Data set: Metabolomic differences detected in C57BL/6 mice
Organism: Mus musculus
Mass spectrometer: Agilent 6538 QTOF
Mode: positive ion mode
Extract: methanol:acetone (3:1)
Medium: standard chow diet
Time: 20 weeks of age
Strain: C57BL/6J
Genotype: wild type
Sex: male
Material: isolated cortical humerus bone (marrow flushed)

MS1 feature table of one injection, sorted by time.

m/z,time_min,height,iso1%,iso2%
132.899,15.03,1.5e3,-,-
137.102,15.06,3.1e3,-,-
102.127,15.08,1.6e3,-,-
217.103,15.26,3.2e3,-,-
114.088,15.31,1.6e3,-,-
124.959,15.33,2.4e3,-,-
137.106,15.33,2.2e3,-,-
123.962,15.42,2.4e3,-,-
114.951,15.42,1.9e3,-,-
342.231,15.42,1.4e3,-,-
120.964,15.44,2.9e3,-,-
102.951,15.44,1.7e3,-,-
138.097,15.49,6.4e3,-,-
285.276,15.51,2.1e3,-,-
114.955,15.55,2.5e3,-,-
110.941,15.58,1.7e3,-,-
1221.976,15.58,1.7e3,-,-
217.097,15.60,4.2e3,-,-
143.991,15.60,1.6e3,-,-
288.918,15.60,1.4e3,-,-
136.110,15.62,4.1e3,-,-
305.148,15.62,1.7e3,-,-
172.089,15.65,1.5e3,-,-
110.945,15.67,2.1e3,-,-
158.959,15.67,1.6e3,-,-
143.995,15.69,1.8e3,-,-
195.909,15.69,1.4e3,-,-
99.998,15.76,2.0e3,-,-
107.965,15.87,5.8e3,-,-
138.101,15.90,6.0e3,-,-
244.910,15.92,2.1e3,-,-
288.918,15.94,1.6e3,-,-
102.053,16.01,1.4e3,-,-
220.932,16.03,1.5e3,-,-
205.905,16.05,1.6e3,-,-
214.910,16.17,2.4e3,-,-
162.916,16.17,1.4e3,-,-
1259.929,16.19,1.5e3,34,-
158.972,16.28,2.3e3,-,-
215.083,16.28,1.5e3,-,-
217.103,16.35,4.1e3,-,-
214.910,16.35,2.8e3,-,-
285.276,16.35,2.1e3,-,-
214.915,16.39,3.4e3,-,-
143.991,16.39,1.7e3,-,-
126.961,16.44,1.5e3,-,-
305.148,16.44,1.5e3,-,-
176.926,16.46,1.5e3,-,-
294.896,16.49,2.3e3,-,-
147.087,16.53,2.5e3,-,-
161.977,16.53,1.4e3,-,-
110.941,16.55,2.3e3,-,-
123.962,16.58,2.7e3,-,-
114.955,16.58,2.0e3,-,-
285.276,16.58,1.8e3,-,-
138.101,16.60,4.7e3,-,-
240.953,16.62,1.9e3,-,-
248.893,16.62,1.5e3,-,-
120.964,16.64,2.9e3,-,-
143.995,16.71,1.9e3,-,-
116.973,16.74,2.3e3,-,-
168.933,16.76,2.9e3,-,-
126.961,16.76,1.6e3,-,-
226.948,16.80,2.3e3,-,-
161.977,16.80,1.6e3,-,-
137.106,16.83,2.0e3,-,-
217.103,16.94,3.7e3,-,-
136.110,16.96,3.2e3,-,-
214.910,16.99,2.2e3,-,-
138.097,17.05,5.2e3,-,-
301.134,17.08,1.9e3,-,-
193.991,17.10,1.4e3,-,-
214.915,17.12,2.7e3,-,-
114.955,17.14,2.2e3,-,-
125.984,17.14,2.0e3,-,-
143.991,17.19,1.5e3,-,-
137.102,17.21,1.9e3,-,-
100.109,17.23,3.0e3,-,-
136.057,17.23,2.7e3,-,-
123.962,17.26,3.2e3,-,-
198.909,17.26,1.6e3,-,-
102.053,17.26,1.5e3,-,-
240.953,17.28,1.8e3,-,-
285.276,17.30,2.1e3,-,-
276.886,17.30,1.5e3,-,-
267.261,17.30,1.4e3,-,-
105.008,17.35,1.4e3,-,-
114.951,17.37,2.3e3,-,-
130.998,17.42,2.2e3,-,-
214.915,17.44,3.0e3,-,-
226.948,17.44,2.0e3,-,-
248.893,17.44,1.7e3,-,-
147.028,17.46,3.7e3,-,-
305.148,17.46,1.5e3,-,-
245.095,17.48,1.5e3,-,-
220.932,17.51,2.0e3,-,-
161.981,17.51,1.7e3,-,-
217.097,17.53,3.9e3,-,-
142.974,17.58,3.4e3,-,-
125.984,17.60,1.9e3,-,-
